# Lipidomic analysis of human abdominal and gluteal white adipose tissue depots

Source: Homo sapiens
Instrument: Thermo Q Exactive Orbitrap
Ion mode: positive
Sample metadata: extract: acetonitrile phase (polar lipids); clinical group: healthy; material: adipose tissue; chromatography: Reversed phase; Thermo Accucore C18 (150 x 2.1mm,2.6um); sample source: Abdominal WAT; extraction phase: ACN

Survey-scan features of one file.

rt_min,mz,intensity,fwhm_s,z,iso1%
0.27,372.1668,2.0e4,11,-,-
0.32,303.9392,2.2e4,22,-,-
0.32,601.4722,1.7e4,24,-,-
0.36,442.8281,2.2e4,16,-,-
0.36,834.6163,1.9e4,27,-,-
0.45,689.4934,2.1e4,19,-,-
0.45,278.9013,2.0e4,19,-,-
0.50,280.2125,2.1e4,21,-,-
0.50,458.8782,1.8e4,22,-,-
0.54,682.5999,2.6e4,24,-,-
0.54,333.3351,2.3e4,19,-,-
0.54,340.2599,1.8e4,19,-,-
0.54,680.4815,1.6e4,27,-,-
0.59,602.9321,2.4e4,13,-,-
0.59,360.1508,2.2e4,27,-,-
0.59,668.4693,2.0e4,16,-,-
0.59,592.3737,1.6e4,27,-,-
0.63,348.8778,2.2e4,13,-,-
0.63,634.4537,2.0e4,19,-,-
0.63,368.2199,1.9e4,16,-,-
0.67,253.1438,2.2e4,21,-,-
0.67,329.2803,1.8e4,21,-,-
0.76,520.3331,6.1e5,13,-,-
0.76,352.8978,5.8e5,13,-,-
0.76,258.2064,5.5e5,16,-,-
0.76,362.9262,5.4e5,13,-,-
0.76,430.9146,5.2e5,16,3,81
0.76,302.2325,4.7e5,16,-,-
0.76,286.2014,2.9e5,10,-,-
0.81,272.2223,3.9e5,10,-,-
0.81,274.1338,3.8e5,8,-,-
0.81,513.3401,3.0e5,13,-,-
0.81,498.9017,2.4e5,13,-,-
0.85,260.1857,6.1e5,13,-,-
0.85,314.2330,4.2e5,18,-,-
0.85,318.1529,3.6e5,10,-,-
0.85,296.1856,2.4e5,10,-,-
0.85,566.8887,1.7e5,16,-,-
0.89,838.5430,3.6e5,13,-,-
0.89,358.2590,3.4e5,18,-,-
0.89,261.2222,3.3e5,16,-,-
0.89,271.1520,2.8e5,16,-,-
0.89,267.1573,2.7e5,11,-,-
0.89,315.1781,2.6e5,18,-,-
0.89,329.1940,1.3e5,11,-,-
0.94,328.2850,5.5e5,8,-,-
0.94,724.5112,2.0e5,19,-,-
0.94,310.2229,1.2e5,16,-,-
0.94,297.1685,1.2e5,13,-,-
0.98,338.2693,4.2e5,13,-,-
0.98,344.2212,3.4e5,13,-,-
0.98,281.1743,1.9e5,29,-,-
0.98,868.5531,1.6e5,19,-,-
0.98,293.1734,1.4e5,21,-,-
0.98,351.2152,1.2e5,19,-,-
1.03,475.2416,5.0e5,8,-,-
1.03,463.8021,4.4e5,27,2,54
1.03,260.2224,4.4e5,19,-,-
1.03,253.1803,4.3e5,16,-,-
1.03,996.6010,3.8e5,21,1,52
1.03,768.5381,3.3e5,24,1,49
1.03,299.2207,2.4e5,13,-,-
1.03,491.7965,2.3e5,27,-,-
1.03,456.7938,2.3e5,24,-,-
1.03,298.2380,2.2e5,14,-,-
1.03,316.2485,2.1e5,16,-,-
1.03,520.8176,2.1e5,19,2,53
1.03,283.1907,1.8e5,35,-,-
1.03,294.8787,1.8e5,13,-,-
1.03,265.1799,1.6e5,27,-,-
1.03,297.2063,1.4e5,16,-,-
1.03,271.1903,1.4e5,21,-,-
1.03,263.1630,1.3e5,11,-,-
1.03,412.7676,1.2e5,27,-,-
1.03,400.2702,1.1e5,24,-,-
1.03,307.1890,1.1e5,27,-,-
1.03,570.8259,1.0e5,30,-,-
1.03,280.1858,1.0e5,38,-,-
1.03,300.2169,9.7e4,30,-,-
1.03,295.1894,9.2e4,22,-,-
1.03,274.2380,9.1e4,21,-,-
1.03,288.2173,8.4e4,24,-,-
1.03,353.2315,8.1e4,27,-,-
1.07,356.3164,5.9e5,11,-,-
1.07,256.8509,5.7e5,32,-,-
1.07,255.1959,5.6e5,16,-,-
1.07,395.2909,5.5e5,16,-,-
1.07,277.1438,5.4e5,13,-,-
1.07,277.1779,5.1e5,11,-,-
1.07,300.2537,4.9e5,16,-,-
1.07,452.3379,3.6e5,11,-,-
1.07,483.3412,3.3e5,11,2,59
1.07,301.1646,3.2e5,11,-,-
1.07,505.3537,3.0e5,16,-,-
1.07,281.2114,2.6e5,22,-,-
1.07,342.2642,2.4e5,14,-,-
1.07,266.1744,2.4e5,21,-,-
1.07,313.2375,2.2e5,41,-,-
1.07,513.8097,2.2e5,21,-,-
1.07,255.1588,2.0e5,27,-,-
1.07,527.3670,1.9e5,24,-,-
1.07,309.2060,1.5e5,43,-,-
1.07,279.1956,1.4e5,22,-,-
1.07,323.2215,1.3e5,30,-,-
1.07,372.2748,1.2e5,22,-,-
1.07,374.2541,1.0e5,16,-,-
1.07,344.2433,9.4e4,32,-,-
1.07,280.5205,9.4e4,16,-,-
1.07,335.2201,8.7e4,43,-,-
1.07,374.2902,8.6e4,14,-,-
1.07,346.2592,8.4e4,32,-,-
1.07,327.2167,7.9e4,19,-,-
1.07,400.3066,7.8e4,35,-,-
1.07,326.2328,6.8e4,35,-,-
1.12,816.5691,5.4e5,13,1,30
1.12,343.2959,5.3e5,22,-,-
1.12,294.8613,4.8e5,29,3,42
1.12,439.3145,4.5e5,11,2,58
1.12,311.1853,4.5e5,11,-,-
1.12,461.3269,4.3e5,11,2,52
1.12,417.3013,4.0e5,13,2,66
1.12,318.2812,3.6e5,14,-,-
1.12,311.2218,3.4e5,16,-,-
1.12,860.5953,2.9e5,11,-,-
1.12,414.2852,2.6e5,8,-,-
1.12,285.2062,2.6e5,16,-,-
1.12,330.2642,2.4e5,24,-,-
1.12,258.2794,2.3e5,19,-,-
1.12,333.2055,2.1e5,19,-,-
1.12,328.2484,1.8e5,40,-,-
1.12,269.1751,1.7e5,24,-,-
1.12,356.2797,1.7e5,27,-,-
1.12,332.8716,1.6e5,32,-,-
1.12,341.1955,1.6e5,16,-,-
1.12,293.2111,1.5e5,56,-,-
1.12,386.2907,1.3e5,19,-,-
1.12,486.8684,1.2e5,86,-,-
1.12,323.1847,7.5e4,13,-,-
1.12,360.2747,6.9e4,32,-,-
1.12,257.5196,6.8e4,27,-,-
1.16,526.3308,4.3e5,11,-,-
1.16,278.8937,3.1e5,43,-,-
1.16,375.7675,2.1e5,35,-,-
1.16,674.5060,1.8e5,11,-,-
1.16,291.1941,1.6e5,30,-,-
1.16,373.2729,1.6e5,13,-,-
1.16,457.2958,1.5e5,24,-,-
1.16,316.2849,1.4e5,22,-,-
1.21,269.2115,5.8e5,24,1,22
1.21,314.2693,4.5e5,24,1,25
1.21,251.2008,2.9e5,35,-,-
1.21,406.7867,2.4e5,38,-,-
1.21,263.2009,2.2e5,19,-,-
1.21,361.2348,2.0e5,16,-,-
1.21,384.3114,1.9e5,24,-,-
1.21,267.9180,7.9e4,107,-,-
1.25,321.2430,4.3e5,13,-,-
1.25,254.2482,2.7e5,16,-,-
1.25,542.3951,2.5e5,13,-,-
1.25,392.2797,2.4e5,8,-,-
1.25,344.2800,2.0e5,27,-,-
1.25,303.2323,1.8e5,16,-,-
1.25,413.2685,1.2e5,24,-,-
1.25,408.3330,8.0e4,16,-,-
1.25,442.3524,7.6e4,22,-,-
1.25,339.2533,6.8e4,38,-,-
1.30,288.2901,4.0e5,24,-,-
1.30,295.2272,3.5e5,46,-,-
1.30,324.2747,3.5e5,11,-,-
1.30,286.3107,2.7e5,11,-,-
1.30,288.2537,2.4e5,22,-,-
1.30,341.2688,1.6e5,19,-,-
1.30,387.3590,1.5e5,11,-,-
1.30,253.2166,1.5e5,46,-,-
1.30,270.3159,1.1e5,19,-,-
1.30,284.8500,1.0e5,51,-,-
1.30,285.2429,6.3e4,115,-,-
1.34,297.2429,5.0e5,46,-,-
1.34,283.2272,3.3e5,27,1,27
1.34,325.2005,2.8e5,16,-,-
1.34,372.1363,2.7e5,8,-,-
1.34,305.2096,1.6e5,19,-,-
1.34,284.8704,1.6e5,449,-,-
1.34,364.3063,8.6e4,14,-,-
1.39,327.0785,5.9e5,11,-,-
1.39,253.1802,5.3e5,11,-,-
1.39,358.2958,1.6e5,38,-,-
1.39,341.2316,1.4e5,35,-,-
1.39,386.2544,1.3e5,22,-,-
1.39,790.5894,1.2e5,19,-,-
1.39,343.1321,1.1e5,27,-,-
1.39,251.1646,1.1e5,19,-,-
1.39,356.2433,9.2e4,27,-,-
1.39,352.2849,6.2e4,16,-,-
1.39,454.3747,4.1e4,11,-,-
1.43,376.3065,3.4e5,22,1,20
1.43,360.3114,2.4e5,16,-,-
1.43,332.2799,2.0e5,14,-,-
1.43,370.2957,1.9e5,38,-,-
1.43,337.2361,1.8e5,22,-,-
